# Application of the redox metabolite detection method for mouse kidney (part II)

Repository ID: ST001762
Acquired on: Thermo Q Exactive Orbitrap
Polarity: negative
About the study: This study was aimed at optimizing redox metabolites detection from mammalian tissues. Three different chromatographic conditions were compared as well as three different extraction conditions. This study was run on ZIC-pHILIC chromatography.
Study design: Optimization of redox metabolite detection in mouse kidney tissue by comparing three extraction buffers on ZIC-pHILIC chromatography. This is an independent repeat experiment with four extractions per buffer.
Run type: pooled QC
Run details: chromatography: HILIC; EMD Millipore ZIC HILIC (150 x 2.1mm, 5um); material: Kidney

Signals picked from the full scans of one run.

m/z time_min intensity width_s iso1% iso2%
806.135 7.27 8.0e4 15 32 -
455.098 7.27 7.5e4 15 - -
170.997 7.27 7.4e4 46 - -
125.900 7.27 6.8e4 19 - -
278.985 7.27 5.3e4 13 - -
127.999 7.27 4.8e4 45 - -
110.025 7.27 4.6e4 49 - -
437.087 7.27 4.4e4 15 - -
279.036 7.29 5.1e4 13 - -
114.020 7.29 4.0e4 15 - -
184.961 7.29 3.9e4 27 - -
156.943 7.32 1.6e5 96 - -
254.698 7.32 6.3e4 11 - -
154.015 7.32 4.4e4 27 - -
884.129 7.32 4.1e4 12 - -
128.997 7.32 3.9e4 13 - -
358.881 7.32 3.9e4 31 - -
392.150 7.34 2.9e5 16 - -
297.047 7.34 1.9e5 20 11 -
365.993 7.34 2.9e5 24 18 -
261.061 7.34 1.9e5 33 - -
342.061 7.34 1.1e5 15 - -
304.981 7.34 8.8e4 16 - -
313.931 7.34 5.9e4 42 - -
145.123 7.34 5.2e4 55 - -
556.065 7.34 4.1e4 12 - -
206.047 7.34 4.0e4 10 - -
95.980 7.37 4.2e5 67 - -
96.977 7.37 3.1e5 34 - -
154.947 7.37 2.2e5 51 - -
302.136 7.37 9.7e4 18 15 -
208.993 7.37 9.4e4 18 - -
393.154 7.37 5.6e4 12 - -
166.023 7.37 5.4e4 37 - -
169.087 7.37 5.1e4 21 - -
149.046 7.37 4.5e4 15 - -
92.022 7.37 3.9e4 28 - -
356.077 7.39 5.1e4 14 - -
554.069 7.39 3.8e5 15 20 -
276.530 7.39 2.7e5 14 - -
88.040 7.39 9.9e4 18 - -
195.571 7.39 8.1e4 13 - -
586.097 7.41 5.6e4 12 - -
151.061 7.42 2.2e5 19 - -
174.955 7.42 1.0e5 49 - -
162.041 7.42 7.7e4 30 - -
143.035 7.42 5.1e4 31 - -
120.070 7.42 3.8e4 16 - -
114.056 7.44 3.5e5 18 - -
223.005 7.44 5.6e4 7 - -
131.046 7.44 4.8e4 16 - -
127.040 7.44 4.6e4 51 - -
151.996 7.47 1.3e5 12 - -
330.047 7.47 1.1e5 27 21 -
277.032 7.47 7.0e4 10 - -
406.903 7.47 3.9e4 28 - -
354.032 7.47 3.7e4 6 - -
173.958 7.49 1.5e5 45 - -
190.094 7.49 1.0e5 19 - -
187.109 7.49 7.5e4 16 - -
300.040 7.49 6.4e4 24 - -
170.082 7.49 5.1e4 25 - -
137.036 7.49 4.6e4 25 - -
283.068 7.52 2.1e5 16 - -
202.049 7.52 9.5e4 16 - -
242.041 7.52 6.4e4 6 - -
185.082 7.52 6.2e4 39 - -
102.020 7.52 5.5e4 55 - -
297.953 7.52 4.4e4 18 - -
169.850 7.54 5.1e4 12 - -
364.052 7.54 3.8e4 7 - -
341.833 7.57 5.6e4 12 - -
157.051 7.57 4.7e4 34 - -
272.944 7.59 2.6e5 23 7 -
375.016 7.59 2.0e5 35 - -
191.989 7.59 6.1e4 22 - -
194.940 7.59 4.9e4 22 - -
252.935 7.59 4.9e4 7 - -
180.958 7.59 4.7e4 15 - -
254.933 7.59 4.1e4 10 - -
96.977 7.62 2.8e5 9 - -
232.925 7.62 1.4e5 48 - -
262.907 7.62 6.1e4 18 - -
191.039 7.62 6.0e4 28 - -
257.961 7.62 5.9e4 17 - -
254.882 7.62 5.9e4 16 - -
141.067 7.62 5.7e4 16 - -
144.006 7.62 5.1e4 37 - -
283.078 7.62 5.0e4 7 - -
325.998 7.62 4.0e4 18 - -
223.134 7.62 3.9e4 4 - -
156.955 7.62 3.8e4 16 - -
270.946 7.64 2.9e5 21 7 -
151.997 7.64 1.5e5 15 - -
99.045 7.64 4.8e4 10 - -
149.995 7.64 4.6e4 18 - -
206.047 7.64 4.5e4 9 - -
187.098 7.64 4.1e4 18 - -
246.930 7.64 4.0e4 6 - -
396.998 7.64 3.8e4 7 - -
284.025 7.64 3.8e4 24 - -
297.883 7.66 8.2e4 14 - -
295.885 7.67 1.1e5 16 - -
80.917 7.67 1.0e5 21 - -
252.884 7.67 7.1e4 19 - -
169.087 7.67 5.3e4 6 - -
218.031 7.67 4.6e4 21 - -
96.977 7.69 3.0e5 6 - -
395.995 7.69 1.8e5 24 - -
376.008 7.69 1.5e5 31 - -
178.815 7.69 6.2e4 13 - -
127.076 7.69 4.7e4 45 - -
131.071 7.69 4.2e4 24 - -
88.004 7.72 1.9e5 49 - -
222.915 7.72 1.3e5 54 - -
417.976 7.72 8.0e4 18 - -
213.982 7.72 6.1e4 13 - -
75.045 7.72 5.7e4 94 - -
376.050 7.72 4.1e4 10 - -
194.082 7.72 3.9e4 22 - -
283.022 7.74 3.4e5 34 - -
175.061 7.74 5.6e4 9 - -
361.990 7.74 5.2e4 19 - -
183.103 7.74 4.3e4 22 - -
220.147 7.74 4.2e4 7 - -
125.007 7.77 2.9e5 37 - -
125.900 7.77 1.2e5 10 - -
258.056 7.77 7.4e4 7 - -
78.919 7.77 6.8e4 25 - -
277.086 7.77 6.6e4 16 - -
74.994 7.77 6.6e4 43 - -
250.948 7.77 4.4e4 4 - -
246.898 7.77 3.8e4 9 - -
248.002 7.79 1.1e5 12 - -
132.868 7.79 3.6e5 33 - -
210.932 7.79 2.4e5 19 - -
142.999 7.79 2.4e5 49 - -
286.912 7.79 1.0e5 12 - -
168.836 7.79 9.0e4 12 - -
265.011 7.79 8.2e4 6 - -
414.968 7.79 8.0e4 16 - -
287.052 7.79 7.1e4 15 - -
180.926 7.79 6.4e4 13 - -
221.155 7.79 5.2e4 4 - -
372.971 7.79 4.5e4 6 - -
280.207 7.79 3.9e4 10 - -
127.999 7.79 3.8e4 6 - -
384.115 7.82 1.3e5 15 - -
222.981 7.82 6.6e4 4 - -
160.991 7.82 5.1e4 15 - -
247.994 7.82 5.0e4 10 - -
96.977 7.84 2.5e5 7 - -
208.986 7.84 2.4e5 37 - -
369.099 7.84 1.9e5 16 20 -
256.059 7.84 1.9e5 13 - -
362.987 7.84 1.8e5 20 - -
266.998 7.84 1.6e5 18 - -
170.833 7.84 1.6e5 19 - -
185.007 7.84 1.4e5 16 - -
220.983 7.84 1.4e5 12 - -
201.052 7.84 1.2e5 18 - -
133.014 7.84 1.1e5 73 - -
272.054 7.84 1.1e5 10 - -
335.050 7.84 8.7e4 12 - -
359.048 7.84 8.5e4 17 - -
116.035 7.84 7.2e4 25 - -
209.934 7.84 6.5e4 13 - -
193.072 7.84 6.4e4 12 - -
118.041 7.84 6.2e4 10 - -
172.830 7.84 6.2e4 9 - -
359.023 7.84 6.1e4 15 - -
353.036 7.84 5.9e4 13 - -
117.056 7.84 5.0e4 33 - -
288.909 7.84 4.3e4 15 - -
266.002 7.84 4.1e4 9 - -
349.039 7.87 3.0e5 13 14 -
336.990 7.87 2.5e5 20 - -
210.983 7.87 1.0e5 12 - -
189.004 7.87 9.6e4 19 - -
228.205 7.87 6.2e4 10 - -
159.066 7.87 6.0e4 16 - -
352.052 7.87 5.6e4 18 - -
249.034 7.87 5.6e4 4 - -
221.182 7.87 4.5e4 4 - -
288.145 7.87 4.4e4 7 - -
385.119 7.87 4.4e4 4 - -
301.104 7.87 3.9e4 9 - -
223.028 7.87 3.8e4 4 - -
255.032 7.89 7.0e4 4 - -
127.897 7.89 6.6e4 22 - -
228.009 7.89 6.6e4 4 - -
99.045 7.89 5.7e4 13 - -
166.023 7.89 5.1e4 9 - -
194.082 7.89 5.0e4 6 - -
503.005 7.89 4.2e4 13 - -
269.014 7.89 3.9e4 3 - -
372.115 7.89 3.9e4 9 - -
356.120 7.91 4.5e4 7 - -
104.007 7.92 1.1e5 22 - -
146.082 7.92 8.6e4 15 - -
